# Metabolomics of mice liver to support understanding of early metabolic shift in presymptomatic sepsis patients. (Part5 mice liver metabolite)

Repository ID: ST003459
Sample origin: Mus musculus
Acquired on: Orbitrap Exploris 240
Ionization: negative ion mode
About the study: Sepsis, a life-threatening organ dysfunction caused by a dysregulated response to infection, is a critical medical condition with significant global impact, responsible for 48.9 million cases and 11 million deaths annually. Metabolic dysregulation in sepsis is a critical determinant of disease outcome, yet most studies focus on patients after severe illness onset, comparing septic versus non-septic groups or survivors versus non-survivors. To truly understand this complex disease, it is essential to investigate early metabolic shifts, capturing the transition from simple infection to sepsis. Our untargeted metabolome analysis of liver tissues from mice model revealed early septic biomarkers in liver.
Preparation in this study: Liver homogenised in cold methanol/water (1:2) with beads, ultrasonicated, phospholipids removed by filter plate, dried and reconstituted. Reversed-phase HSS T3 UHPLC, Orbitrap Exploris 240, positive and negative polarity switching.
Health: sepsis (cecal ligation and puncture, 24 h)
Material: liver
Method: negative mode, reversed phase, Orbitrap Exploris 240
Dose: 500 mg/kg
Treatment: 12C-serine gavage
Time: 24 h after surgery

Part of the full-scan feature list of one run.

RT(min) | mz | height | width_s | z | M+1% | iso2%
4.19 | 122.894 | 5.9e4 | 84 | - | - | -
4.19 | 350.070 | 5.5e4 | 3 | - | - | -
4.19 | 256.948 | 4.9e4 | 4 | - | - | -
4.19 | 421.948 | 4.7e4 | 6 | - | - | -
4.19 | 358.103 | 3.6e4 | 3 | - | - | -
4.19 | 741.804 | 3.3e4 | 6 | - | - | -
4.20 | 344.866 | 4.6e4 | 43 | - | - | -
4.20 | 290.929 | 3.8e4 | 4 | - | - | -
4.20 | 292.926 | 3.5e4 | 4 | - | - | -
4.20 | 207.919 | 3.4e4 | 8 | - | - | -
4.22 | 155.874 | 2.2e5 | 9 | - | - | -
4.22 | 157.872 | 1.3e5 | 8 | - | - | -
4.22 | 128.878 | 9.0e4 | 8 | - | - | -
4.22 | 153.900 | 4.4e4 | 8 | - | - | -
4.22 | 159.869 | 4.1e4 | 8 | - | - | -
4.22 | 210.885 | 3.7e4 | 18 | - | - | -
4.22 | 172.830 | 3.3e4 | 8 | - | - | -
4.23 | 326.830 | 7.2e4 | 9 | - | - | -
4.25 | 248.904 | 1.2e5 | 28 | - | - | -
4.26 | 217.119 | 1.0e5 | 4 | - | - | -
4.26 | 234.928 | 6.6e4 | 6 | - | - | -
4.27 | 239.903 | 1.6e5 | 71 | - | - | -
4.27 | 257.914 | 9.0e4 | 22 | - | - | -
4.27 | 279.954 | 8.7e4 | 3 | - | - | -
4.27 | 234.956 | 8.6e4 | 3 | - | - | -
4.27 | 274.973 | 7.7e4 | 3 | - | - | -
4.27 | 380.886 | 6.9e4 | 3 | - | - | -
4.27 | 264.945 | 6.0e4 | 3 | - | - | -
4.27 | 130.051 | 4.9e4 | 3 | - | - | -
4.27 | 325.959 | 4.4e4 | 3 | - | - | -
4.27 | 397.889 | 3.5e4 | 3 | - | - | -
4.28 | 229.874 | 2.1e5 | 142 | - | - | -
4.28 | 231.871 | 7.7e4 | 72 | - | - | -
4.28 | 302.943 | 4.0e4 | 3 | - | - | -
4.28 | 426.892 | 4.0e4 | 3 | - | - | -
4.28 | 255.936 | 3.2e4 | 6 | - | - | -
4.29 | 275.880 | 4.3e4 | 60 | - | - | -
4.29 | 378.098 | 4.0e4 | 3 | - | - | -
4.30 | 117.019 | 1.2e5 | 4 | - | - | -
4.30 | 286.189 | 6.8e4 | 3 | - | - | -
4.30 | 241.884 | 6.1e4 | 3 | - | - | -
4.30 | 261.942 | 4.8e4 | 3 | - | - | -
4.30 | 251.913 | 4.0e4 | 4 | - | - | -
4.34 | 157.872 | 1.6e5 | 11 | - | - | -
4.34 | 263.866 | 3.7e4 | 115 | - | - | -
4.34 | 212.882 | 3.7e4 | 11 | - | - | -
4.34 | 178.880 | 3.5e4 | 14 | - | - | -
4.35 | 170.871 | 1.5e5 | 12 | - | - | -
4.35 | 172.868 | 1.0e5 | 12 | - | - | -
4.35 | 183.848 | 6.8e4 | 20 | - | - | -
4.36 | 163.847 | 1.7e5 | 12 | - | - | -
4.36 | 228.846 | 7.4e4 | 14 | - | - | -
4.36 | 283.856 | 7.3e4 | 12 | - | - | -
4.36 | 137.036 | 3.7e4 | 4 | - | - | -
4.36 | 199.805 | 3.5e4 | 11 | - | - | -
4.37 | 219.845 | 2.1e5 | 17 | - | - | -
4.37 | 218.067 | 7.8e4 | 3 | - | - | -
4.37 | 255.822 | 7.7e4 | 16 | - | - | -
4.37 | 197.808 | 7.4e4 | 12 | - | - | -
4.37 | 257.819 | 6.4e4 | 17 | - | - | -
4.37 | 195.811 | 6.3e4 | 14 | - | - | -
4.37 | 253.965 | 3.8e4 | 16 | - | - | -
4.39 | 248.887 | 5.5e4 | 13 | - | - | -
4.39 | 238.858 | 5.3e4 | 14 | - | - | -
4.39 | 189.858 | 5.0e4 | 12 | - | - | -
4.39 | 168.836 | 3.9e4 | 11 | - | - | -
4.40 | 170.833 | 6.0e4 | 11 | - | - | -
4.40 | 325.997 | 5.9e4 | 3 | - | - | -
4.40 | 210.885 | 4.6e4 | 11 | - | - | -
4.41 | 116.929 | 2.0e5 | 49 | - | - | -
4.41 | 100.934 | 1.8e5 | 8 | - | - | -
4.41 | 324.989 | 8.7e4 | 4 | - | - | -
4.41 | 180.067 | 8.1e4 | 3 | - | - | -
4.41 | 350.937 | 6.5e4 | 3 | - | - | -
4.41 | 360.966 | 5.4e4 | 3 | - | - | -
4.43 | 180.900 | 2.0e5 | 12 | - | - | -
4.43 | 286.189 | 1.5e5 | 3 | - | - | -
4.43 | 136.863 | 1.4e5 | 11 | - | - | -
4.43 | 326.830 | 1.1e5 | 11 | - | - | -
4.43 | 182.897 | 7.2e4 | 13 | - | - | -
4.43 | 453.786 | 7.2e4 | 12 | 1 | 17 | -
4.43 | 308.865 | 4.9e4 | 16 | - | - | -
4.43 | 98.907 | 4.1e4 | 13 | - | - | -
4.43 | 285.909 | 3.7e4 | 43 | - | - | -
4.43 | 500.785 | 3.3e4 | 12 | - | - | -
4.45 | 211.918 | 1.1e5 | 10 | - | - | -
4.45 | 205.065 | 3.7e4 | 3 | - | - | -
4.46 | 656.715 | 9.8e4 | 7 | 1 | 36 | 15
4.46 | 219.081 | 8.9e4 | 4 | - | - | -
4.46 | 197.890 | 5.9e4 | 11 | - | - | -
4.46 | 167.928 | 5.6e4 | 11 | - | - | -
4.46 | 159.869 | 4.7e4 | 11 | - | - | -
4.46 | 611.718 | 4.1e4 | 13 | - | - | -
4.46 | 340.855 | 3.6e4 | 12 | - | - | -
4.47 | 496.790 | 4.7e4 | 12 | 1 | 35 | 107
4.47 | 308.162 | 3.2e4 | 3 | - | - | -
4.51 | 633.127 | 1.9e5 | 3 | 1 | 26 | -
4.51 | 232.931 | 1.7e5 | 3 | - | - | -
4.51 | 188.941 | 1.4e5 | 3 | 1 | 18 | -
4.51 | 343.995 | 1.1e5 | 4 | 1 | 20 | -
4.51 | 764.990 | 9.8e4 | 3 | - | - | -
4.51 | 229.937 | 9.4e4 | 3 | - | - | -
4.51 | 687.046 | 8.0e4 | 3 | - | - | -
4.51 | 649.094 | 7.5e4 | 2 | - | - | -
4.51 | 185.947 | 7.4e4 | 3 | - | - | -
4.51 | 175.942 | 6.8e4 | 3 | - | - | -
4.51 | 299.919 | 6.4e4 | 4 | - | - | -
4.51 | 157.931 | 5.9e4 | 3 | - | - | -
4.51 | 111.009 | 5.9e4 | 4 | - | - | -
4.51 | 143.952 | 5.7e4 | 3 | - | - | -
4.51 | 186.934 | 4.2e4 | 3 | - | - | -
4.51 | 141.936 | 3.9e4 | 3 | - | - | -
4.51 | 185.962 | 3.4e4 | 3 | - | - | -
4.52 | 203.973 | 6.2e4 | 3 | - | - | -
4.52 | 219.009 | 5.4e4 | 3 | - | - | -
4.53 | 227.905 | 1.6e5 | 3 | - | - | -
4.53 | 369.099 | 1.5e5 | 3 | - | - | -
4.53 | 229.902 | 1.0e5 | 3 | - | - | -
4.53 | 239.931 | 8.1e4 | 4 | - | - | -
4.53 | 193.944 | 3.9e4 | 3 | - | - | -
4.55 | 245.114 | 2.2e5 | 3 | 1 | 11 | -
4.55 | 108.020 | 1.6e5 | 3 | - | - | -
4.55 | 286.928 | 1.3e5 | 3 | - | - | -
4.55 | 276.899 | 1.1e5 | 3 | - | - | -
4.55 | 152.023 | 9.6e4 | 3 | - | - | -
4.55 | 303.930 | 9.3e4 | 3 | - | - | -
4.55 | 250.951 | 7.1e4 | 3 | - | - | -
4.55 | 341.954 | 6.9e4 | 3 | - | - | -
4.55 | 337.960 | 6.8e4 | 3 | - | - | -
4.55 | 278.896 | 6.8e4 | 3 | - | - | -
4.55 | 364.981 | 6.4e4 | 3 | - | - | -
4.55 | 295.949 | 5.6e4 | 3 | - | - | -
4.55 | 442.887 | 4.7e4 | 3 | - | - | -
4.55 | 150.018 | 4.7e4 | 3 | - | - | -
4.55 | 320.092 | 4.4e4 | 3 | - | - | -
4.55 | 414.892 | 3.9e4 | 3 | - | - | -
4.55 | 521.284 | 3.5e4 | 3 | - | - | -
4.56 | 396.881 | 6.8e4 | 3 | - | - | -
4.56 | 223.902 | 6.7e4 | 5 | - | - | -
4.56 | 318.938 | 5.5e4 | 3 | - | - | -
4.56 | 275.919 | 4.9e4 | 5 | - | - | -
4.56 | 279.954 | 3.7e4 | 3 | - | - | -
4.56 | 298.957 | 3.5e4 | 3 | - | - | -
4.56 | 220.909 | 3.3e4 | 3 | - | - | -
4.57 | 205.840 | 2.0e5 | 4 | - | - | -
4.57 | 248.925 | 1.9e5 | 5 | - | - | -
4.57 | 207.837 | 1.8e5 | 5 | - | - | -
4.57 | 250.922 | 1.3e5 | 4 | - | - | -
4.57 | 211.918 | 9.2e4 | 5 | - | - | -
4.57 | 161.850 | 7.2e4 | 5 | - | - | -
4.57 | 187.873 | 7.2e4 | 4 | - | - | -
4.57 | 265.890 | 4.4e4 | 3 | - | - | -
4.57 | 311.868 | 3.4e4 | 3 | - | - | -
4.57 | 252.917 | 3.3e4 | 4 | - | - | -
4.59 | 258.146 | 8.6e4 | 3 | - | - | -
4.60 | 371.921 | 2.3e5 | 3 | - | - | -
4.60 | 390.933 | 1.8e5 | 3 | 1 | 14 | 37
4.60 | 231.135 | 1.3e5 | 3 | 1 | 16 | -
4.60 | 407.898 | 1.3e5 | 3 | - | - | -
4.60 | 445.944 | 1.0e5 | 3 | - | - | -
4.60 | 344.987 | 6.3e4 | 2 | - | - | -
4.60 | 394.945 | 5.1e4 | 3 | - | - | -
4.60 | 130.944 | 4.8e4 | 3 | - | - | -
4.60 | 426.911 | 4.3e4 | 4 | - | - | -
4.60 | 404.975 | 3.5e4 | 3 | - | - | -
4.61 | 407.052 | 2.0e5 | 3 | - | - | -
4.61 | 488.918 | 1.7e5 | 3 | - | - | -
4.61 | 136.863 | 1.6e5 | 14 | - | - | -
4.61 | 365.932 | 1.3e5 | 3 | - | - | -
4.61 | 331.037 | 1.2e5 | 3 | - | - | -
4.61 | 302.045 | 1.1e5 | 3 | - | - | -
4.61 | 375.960 | 1.0e5 | 3 | - | - | -
4.61 | 383.990 | 1.0e5 | 3 | - | - | -
4.61 | 332.958 | 1.0e5 | 3 | - | - | -
4.61 | 111.020 | 9.5e4 | 3 | - | - | -
4.61 | 385.989 | 8.8e4 | 3 | - | - | -
4.61 | 110.025 | 6.9e4 | 4 | - | - | -
4.61 | 427.938 | 6.7e4 | 3 | - | - | -
4.61 | 455.972 | 6.7e4 | 3 | - | - | -
4.61 | 400.962 | 6.6e4 | 3 | - | - | -
4.61 | 490.918 | 6.5e4 | 3 | - | - | -
4.61 | 311.050 | 6.1e4 | 3 | - | - | -
4.61 | 410.974 | 5.6e4 | 3 | - | - | -
4.61 | 437.967 | 5.5e4 | 3 | - | - | -
4.61 | 487.909 | 5.2e4 | 3 | - | - | -
4.61 | 153.031 | 5.1e4 | 2 | - | - | -
4.61 | 633.840 | 3.9e4 | 3 | - | - | -
4.61 | 110.976 | 3.8e4 | 3 | - | - | -
4.61 | 478.889 | 3.3e4 | 3 | - | - | -
4.62 | 219.081 | 7.8e4 | 3 | - | - | -
4.67 | 440.038 | 4.0e4 | 3 | - | - | -
4.67 | 146.935 | 3.2e4 | 18 | - | - | -
4.68 | 123.902 | 1.3e5 | 25 | - | - | -
4.68 | 511.793 | 1.1e5 | 26 | - | - | -
4.68 | 465.787 | 1.0e5 | 25 | - | - | -
4.68 | 223.902 | 9.7e4 | 25 | - | - | -
4.68 | 248.904 | 9.0e4 | 24 | - | - | -
4.68 | 303.913 | 7.0e4 | 6 | - | - | -
4.68 | 275.919 | 5.2e4 | 6 | - | - | -
4.68 | 496.790 | 4.4e4 | 25 | - | - | -
